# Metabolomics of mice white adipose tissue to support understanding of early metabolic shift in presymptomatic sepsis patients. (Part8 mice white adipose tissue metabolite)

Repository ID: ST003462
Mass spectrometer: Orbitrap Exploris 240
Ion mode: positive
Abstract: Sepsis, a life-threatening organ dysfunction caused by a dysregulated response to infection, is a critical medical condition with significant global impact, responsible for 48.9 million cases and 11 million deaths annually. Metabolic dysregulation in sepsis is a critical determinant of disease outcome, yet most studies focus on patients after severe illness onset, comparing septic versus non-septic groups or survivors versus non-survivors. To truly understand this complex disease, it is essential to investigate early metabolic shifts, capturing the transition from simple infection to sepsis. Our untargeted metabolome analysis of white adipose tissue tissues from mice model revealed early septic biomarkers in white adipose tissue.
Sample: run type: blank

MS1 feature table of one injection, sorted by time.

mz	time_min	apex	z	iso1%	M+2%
600.698	9.97	7.8e4	-	-	-
479.371	9.97	7.7e4	-	-	-
270.279	9.97	7.6e4	-	-	-
152.969	9.97	6.5e4	-	-	-
242.284	9.97	6.1e4	-	-	-
297.082	9.99	3.9e5	-	-	-
445.120	9.99	3.7e5	1	43	-
223.064	9.99	2.7e5	-	-	-
167.055	9.99	2.2e5	-	-	-
482.369	9.99	1.4e5	-	-	-
491.374	9.99	1.2e5	-	-	-
438.343	9.99	1.2e5	-	-	-
804.491	9.99	8.8e4	-	-	-
158.118	9.99	5.8e4	-	-	-
434.852	10.00	6.7e4	-	-	-
255.158	10.01	8.4e4	-	-	-
579.361	10.01	6.2e4	-	-	-
261.242	10.02	8.7e4	-	-	-
85.101	10.02	7.0e4	-	-	-
136.990	10.02	6.4e4	-	-	-
185.154	10.02	5.9e4	-	-	-
353.230	10.03	3.2e5	-	-	-
549.416	10.03	1.9e5	2	67	-
358.241	10.03	1.4e5	-	-	-
400.342	10.03	1.3e5	-	-	-
253.180	10.03	7.4e4	-	-	-
367.251	10.04	1.7e5	-	-	-
294.240	10.05	2.9e5	-	-	-
281.912	10.05	7.6e4	-	-	-
225.185	10.05	7.4e4	-	-	-
206.988	10.05	6.4e4	-	-	-
127.075	10.05	6.3e4	-	-	-
365.303	10.05	5.7e4	-	-	-
398.232	10.06	9.5e4	-	-	-
183.174	10.06	8.4e4	-	-	-
149.961	10.06	8.4e4	-	-	-
354.233	10.06	7.9e4	-	-	-
348.274	10.06	7.9e4	-	-	-
237.221	10.06	7.3e4	-	-	-
287.149	10.06	7.2e4	-	-	-
244.227	10.06	6.9e4	-	-	-
207.174	10.06	6.8e4	-	-	-
193.159	10.06	5.9e4	-	-	-
309.240	10.07	1.4e5	-	-	-
619.527	10.07	8.5e4	-	-	-
213.160	10.07	8.0e4	-	-	-
237.185	10.07	7.6e4	-	-	-
517.778	10.07	6.6e4	-	-	-
141.001	10.07	6.5e4	-	-	-
359.243	10.08	9.2e4	-	-	-
526.431	10.08	8.5e4	-	-	-
482.405	10.08	8.4e4	-	-	-
313.310	10.08	7.3e4	-	-	-
415.211	10.08	7.1e4	-	-	-
556.442	10.08	6.2e4	-	-	-
109.065	10.08	6.1e4	-	-	-
528.768	10.08	5.8e4	-	-	-
488.659	10.08	5.4e4	-	-	-
337.272	10.10	8.8e4	-	-	-
420.319	10.10	8.3e4	-	-	-
319.284	10.10	7.7e4	-	-	-
88.022	10.10	7.4e4	-	-	-
481.817	10.10	6.3e4	-	-	-
199.133	10.10	6.2e4	-	-	-
187.096	10.10	6.2e4	-	-	-
609.881	10.11	7.3e4	-	-	-
301.237	10.11	6.7e4	-	-	-
295.226	10.11	6.4e4	-	-	-
265.216	10.11	6.3e4	-	-	-
72.044	10.12	1.0e5	-	-	-
297.279	10.12	9.6e4	-	-	-
253.143	10.12	7.4e4	-	-	-
193.143	10.12	7.2e4	-	-	-
570.457	10.12	6.3e4	-	-	-
187.133	10.12	6.3e4	-	-	-
360.362	10.13	1.6e5	-	-	-
315.134	10.13	7.8e4	-	-	-
153.127	10.13	7.4e4	-	-	-
239.199	10.13	7.2e4	-	-	-
185.154	10.15	6.7e4	-	-	-
200.165	10.15	5.4e4	-	-	-
250.214	10.16	1.7e5	-	-	-
543.842	10.16	9.5e4	-	-	-
760.463	10.16	6.6e4	-	-	-
281.247	10.17	1.5e5	-	-	-
139.075	10.17	7.6e4	-	-	-
152.969	10.17	6.6e4	-	-	-
143.070	10.18	7.9e4	-	-	-
649.304	10.18	7.7e4	-	-	-
579.362	10.18	7.1e4	-	-	-
321.240	10.19	1.2e5	-	-	-
467.875	10.19	8.4e4	-	-	-
296.899	10.19	6.6e4	-	-	-
233.175	10.19	5.9e4	-	-	-
323.916	10.21	8.1e4	-	-	-
206.988	10.21	6.2e4	-	-	-
394.352	10.21	5.8e4	-	-	-
503.799	10.21	5.8e4	-	-	-
512.795	10.22	8.2e4	-	-	-
469.329	10.22	6.5e4	-	-	-
300.290	10.22	6.4e4	-	-	-
448.349	10.22	5.0e4	-	-	-
387.322	10.23	1.2e5	-	-	-
491.309	10.23	8.7e4	-	-	-
495.224	10.23	7.7e4	-	-	-
113.096	10.24	7.8e4	-	-	-
565.854	10.24	7.4e4	-	-	-
347.125	10.24	6.5e4	-	-	-
142.086	10.24	5.8e4	-	-	-
196.126	10.24	5.4e4	-	-	-
498.400	10.25	1.1e5	-	-	-
223.169	10.25	8.8e4	-	-	-
380.337	10.25	8.4e4	-	-	-
136.990	10.25	7.5e4	-	-	-
517.778	10.25	7.3e4	-	-	-
320.316	10.26	2.3e5	-	-	-
303.289	10.26	1.9e5	-	-	-
283.225	10.26	1.0e5	-	-	-
454.374	10.26	9.6e4	-	-	-
327.078	10.26	8.8e4	-	-	-
213.185	10.26	6.7e4	-	-	-
209.138	10.26	5.9e4	-	-	-
192.008	10.26	5.7e4	-	-	-
410.348	10.27	8.8e4	-	-	-
114.055	10.27	7.3e4	-	-	-
526.432	10.27	6.8e4	-	-	-
322.295	10.28	1.2e5	-	-	-
89.071	10.28	8.7e4	-	-	-
716.437	10.28	6.8e4	-	-	-
283.263	10.29	3.7e5	-	-	-
305.269	10.29	1.9e5	-	-	-
527.403	10.29	1.7e5	-	-	-
311.295	10.29	1.6e5	-	-	-
244.191	10.29	9.3e4	-	-	-
281.209	10.29	8.8e4	-	-	-
401.128	10.29	8.3e4	-	-	-
434.852	10.29	7.4e4	-	-	-
67.054	10.29	7.4e4	-	-	-
246.178	10.29	7.3e4	-	-	-
352.246	10.30	9.7e4	-	-	-
135.080	10.30	8.6e4	-	-	-
287.149	10.30	8.6e4	-	-	-
109.065	10.30	7.4e4	-	-	-
518.812	10.30	7.2e4	-	-	-
154.123	10.30	6.9e4	-	-	-
268.227	10.30	6.3e4	-	-	-
672.411	10.30	6.2e4	-	-	-
93.070	10.30	5.9e4	-	-	-
325.235	10.31	1.0e5	-	-	-
278.247	10.31	8.5e4	-	-	-
193.143	10.31	8.5e4	-	-	-
481.817	10.31	8.1e4	-	-	-
187.133	10.31	8.0e4	-	-	-
287.269	10.31	6.8e4	-	-	-
527.905	10.33	1.2e5	-	-	-
624.237	10.33	8.6e4	-	-	-
253.180	10.33	7.8e4	-	-	-
163.075	10.33	7.2e4	-	-	-
207.174	10.33	6.6e4	-	-	-
177.956	10.33	6.4e4	-	-	-
267.231	10.33	6.3e4	-	-	-
440.267	10.33	5.8e4	-	-	-
399.272	10.34	7.7e4	-	-	-
237.221	10.34	7.5e4	-	-	-
345.257	10.34	7.3e4	-	-	-
313.310	10.34	7.2e4	-	-	-
85.101	10.34	7.1e4	-	-	-
175.097	10.34	5.9e4	-	-	-
414.269	10.34	5.5e4	-	-	-
193.159	10.34	5.2e4	-	-	-
369.384	10.35	6.8e4	-	-	-
546.400	10.35	6.1e4	-	-	-
318.264	10.37	9.9e4	-	-	-
760.464	10.37	8.7e4	-	-	-
153.127	10.37	7.2e4	-	-	-
397.271	10.37	7.1e4	-	-	-
244.227	10.37	7.1e4	-	-	-
125.032	10.38	9.1e4	-	-	-
319.284	10.38	6.2e4	-	-	-
365.303	10.38	5.6e4	-	-	-
485.356	10.39	8.4e4	-	-	-
144.102	10.39	8.4e4	-	-	-
587.868	10.39	7.5e4	-	-	-
649.303	10.39	6.7e4	-	-	-
237.185	10.39	6.7e4	-	-	-
343.296	10.39	6.3e4	-	-	-
127.112	10.40	1.2e5	-	-	-
230.183	10.41	6.9e4	-	-	-
89.964	10.41	6.6e4	-	-	-
114.055	10.41	6.3e4	-	-	-
321.240	10.42	8.2e4	-	-	-
359.243	10.42	8.1e4	-	-	-
325.235	10.42	7.8e4	-	-	-
441.330	10.44	8.4e4	-	-	-
557.348	10.45	8.4e4	-	-	-
446.801	10.45	8.3e4	-	-	-
653.407	10.45	7.7e4	-	-	-
517.779	10.45	7.5e4	-	-	-
265.253	10.45	7.4e4	-	-	-
285.298	10.45	7.2e4	-	-	-
